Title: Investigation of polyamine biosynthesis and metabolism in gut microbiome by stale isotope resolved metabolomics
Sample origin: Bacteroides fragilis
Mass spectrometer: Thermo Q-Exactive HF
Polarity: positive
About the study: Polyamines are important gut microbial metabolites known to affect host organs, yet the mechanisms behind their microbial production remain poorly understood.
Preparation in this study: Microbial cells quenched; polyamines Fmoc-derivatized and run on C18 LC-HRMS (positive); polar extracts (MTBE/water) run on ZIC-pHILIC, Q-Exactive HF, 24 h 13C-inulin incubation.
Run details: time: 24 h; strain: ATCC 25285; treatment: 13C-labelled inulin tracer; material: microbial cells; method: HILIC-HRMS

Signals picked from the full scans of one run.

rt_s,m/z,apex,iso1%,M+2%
778,191.0850,3.0e5,-,-
779,382.1661,1.2e6,37,11
780,307.0595,2.3e5,-,-
780,74.0971,5.7e5,-,-
781,383.1582,5.9e5,-,-
781,90.0555,2.6e5,-,-
782,121.0651,2.5e6,-,-
782,101.0799,6.3e5,-,-
782,148.0969,2.7e5,-,-
786,242.1613,3.0e5,-,-
786,90.0919,7.2e5,-,-
788,227.1391,3.4e5,-,-
789,114.0917,9.3e5,-,-
789,90.0919,8.1e5,-,-
789,131.1181,5.3e5,-,-
790,90.0919,7.7e5,-,-
791,131.1180,6.6e5,-,-
791,74.0971,6.1e5,-,-
791,122.0684,5.3e5,-,-
794,131.1180,8.0e5,-,-
795,122.0684,6.2e5,-,-
795,131.1181,8.7e5,-,-
796,90.0920,5.8e5,-,-
796,122.0688,5.3e5,6,-
798,101.0795,6.9e5,-,-
798,90.0919,6.0e5,-,-
798,475.4259,3.0e5,-,-
798,100.0782,2.2e5,-,-
799,309.1656,1.5e6,-,-
800,114.0917,9.3e5,-,-
800,101.0795,6.7e5,-,-
800,150.0551,4.4e5,-,-
800,88.1126,3.4e5,-,-
800,109.1241,6.4e5,-,-
803,153.1023,5.5e5,-,-
804,74.0971,7.6e5,-,-
806,104.0712,2.6e6,-,-
807,104.1031,5.3e5,-,-
807,104.1008,2.4e5,-,-
810,104.1675,8.8e5,7,-
811,104.0712,2.5e6,-,-
811,104.1030,8.1e5,-,-
811,242.1500,6.2e5,13,-
811,271.1960,3.6e5,-,-
812,104.0464,7.0e5,-,-
813,104.1034,9.0e5,-,-
813,104.0339,4.3e5,-,-
813,104.0478,4.2e5,-,-
813,103.8007,2.6e5,-,-
813,104.1814,2.5e5,-,-
814,114.0917,9.5e5,-,-
814,108.1208,9.5e5,-,-
814,130.1592,9.3e5,-,-
814,104.4153,2.5e5,-,-
814,238.1551,4.7e5,-,-
816,270.1925,2.6e6,-,-
817,105.1045,7.1e5,-,-
817,106.1116,4.2e5,-,-
818,74.0971,1.2e6,-,-
818,183.1130,3.3e5,-,-
818,104.1115,1.2e6,4,21
818,60.0815,6.1e5,-,-
818,86.0606,3.9e5,-,-
819,104.1674,6.0e5,-,-
819,104.1141,3.9e5,11,64
820,104.1125,5.7e5,-,-
820,103.9890,3.2e5,-,-
821,104.1032,1.3e6,6,-
822,104.1151,3.0e5,-,-
823,121.0651,1.6e6,-,-
823,104.0339,3.7e5,-,-
823,104.1817,2.4e5,-,-
824,104.1677,6.6e5,-,-
824,104.0459,3.1e5,-,-
824,104.0480,3.0e5,-,-
827,105.1049,3.0e5,-,-
828,104.1041,6.2e5,-,-
829,359.1875,2.5e5,-,-
829,121.0651,8.7e5,-,-
829,234.0771,2.3e5,-,-
831,100.0783,2.2e5,-,-
831,104.0712,2.5e6,-,-
834,104.0711,2.7e6,-,-
834,103.1315,3.1e5,-,-
836,109.1242,1.1e6,-,-
838,104.0711,2.7e6,-,-
838,130.1592,7.0e5,-,-
838,123.0919,3.1e5,-,-
838,62.0608,1.0e6,-,-
838,224.1392,3.5e5,-,-
838,306.6769,3.3e5,37,-
839,62.0608,1.3e6,-,-
840,156.0769,4.4e5,-,-
841,356.6905,2.6e6,33,-
841,104.0711,2.4e6,-,-
842,62.0608,1.7e6,-,-
843,101.0799,6.2e5,-,-
845,62.0608,2.6e6,-,-
846,185.1286,1.2e6,20,-
846,272.6638,2.3e5,-,-
847,103.1315,3.6e5,-,-
847,104.0710,2.5e6,6,-
848,369.2498,8.5e5,-,-
848,89.0796,3.9e5,-,-
849,135.0918,3.1e5,-,-
849,101.0795,6.6e5,-,-
852,133.0973,3.9e5,-,-
852,257.1608,7.7e5,13,-
852,399.3946,6.1e5,-,-
853,179.1285,1.7e6,22,-
853,357.2496,1.4e6,20,-
853,292.1656,1.0e6,18,-
853,131.0817,7.2e5,-,-
853,133.0973,6.7e5,-,-
853,144.1384,3.3e5,11,-
853,86.0606,3.2e5,-,-
855,62.0608,2.4e6,-,-
855,343.2339,2.6e5,-,-
856,172.1207,3.6e5,24,-
857,116.0709,1.1e6,-,-
858,115.0869,4.8e5,-,-
858,104.1074,2.0e6,-,-
858,116.0709,1.8e6,-,-
862,213.1235,2.7e6,10,-
862,129.1024,3.3e5,-,-
864,266.1610,7.6e5,15,-
864,86.0606,3.0e5,-,-
865,114.0553,8.7e5,-,-
868,129.1024,3.1e5,-,-
868,131.0817,6.0e5,-,-
868,86.0606,4.8e5,-,-
868,133.5844,3.9e5,-,-
870,133.0914,2.7e5,-,-
871,85.0766,8.8e5,-,-
871,86.0606,6.1e5,-,-
871,116.0902,2.8e5,-,-
873,86.0606,7.2e5,-,-
874,134.1007,2.2e6,7,-
874,373.2446,1.1e6,21,-
874,101.0795,7.1e5,-,-
874,74.0971,6.6e5,-,-
874,70.0658,5.2e5,-,-
874,344.1848,3.3e5,15,-
874,134.0945,2.9e5,-,-
874,187.1262,2.0e6,-,-
874,104.0710,1.6e6,-,-
874,85.0766,1.1e6,-,-
875,265.1871,7.0e5,10,-
875,112.0873,3.5e5,-,-
875,155.0791,7.9e5,-,-
875,169.0973,4.2e5,-,-
875,185.0896,2.3e5,-,-
875,177.0612,2.3e5,-,-
876,187.6278,4.0e5,-,-
876,318.2137,3.0e5,-,-
876,133.0918,2.7e5,-,-
877,114.0917,7.7e5,-,-
877,104.1074,5.6e5,-,-
879,114.0917,8.6e5,-,-
879,243.1341,5.9e5,-,-
880,86.0606,1.1e6,7,-
880,103.0870,8.8e5,6,-
880,163.1078,6.8e5,-,-
881,174.1239,2.4e5,-,-
882,144.0656,2.3e5,-,-
883,86.0606,1.3e6,-,-
883,249.1914,7.2e5,-,-
884,114.0917,8.5e5,-,-
884,109.0764,8.4e5,-,-
885,112.0873,8.6e5,-,-
887,114.0553,1.7e6,-,-
887,171.1493,6.7e5,-,-
887,104.0710,1.7e6,-,-
887,74.0971,6.4e5,-,-
888,130.1592,6.6e5,-,-
888,288.1489,1.6e6,14,-
888,109.0764,9.9e5,-,-
888,114.0917,8.5e5,-,-
890,115.0869,2.1e6,-,-
892,210.1238,3.6e5,13,-
892,256.1768,1.9e6,12,-
892,279.1454,6.7e5,-,-
893,74.0971,6.8e5,-,-
894,131.0816,5.5e5,-,-
894,139.0867,4.9e5,-,-
894,104.0710,2.0e6,-,-
897,254.1485,3.8e5,-,-
898,130.1592,6.3e5,-,-
900,104.0710,2.0e6,-,-
900,101.0795,7.0e5,-,-
900,254.1453,4.8e5,-,-
900,115.0869,9.9e5,-,-
901,95.0609,5.2e5,8,-
902,117.1025,2.5e5,-,-
902,255.1582,9.4e5,-,-
902,224.1282,7.8e5,-,-
902,266.1787,6.6e5,-,-
902,252.1342,3.5e5,-,-
902,63.5395,2.5e5,-,-
902,195.1129,2.5e5,-,-
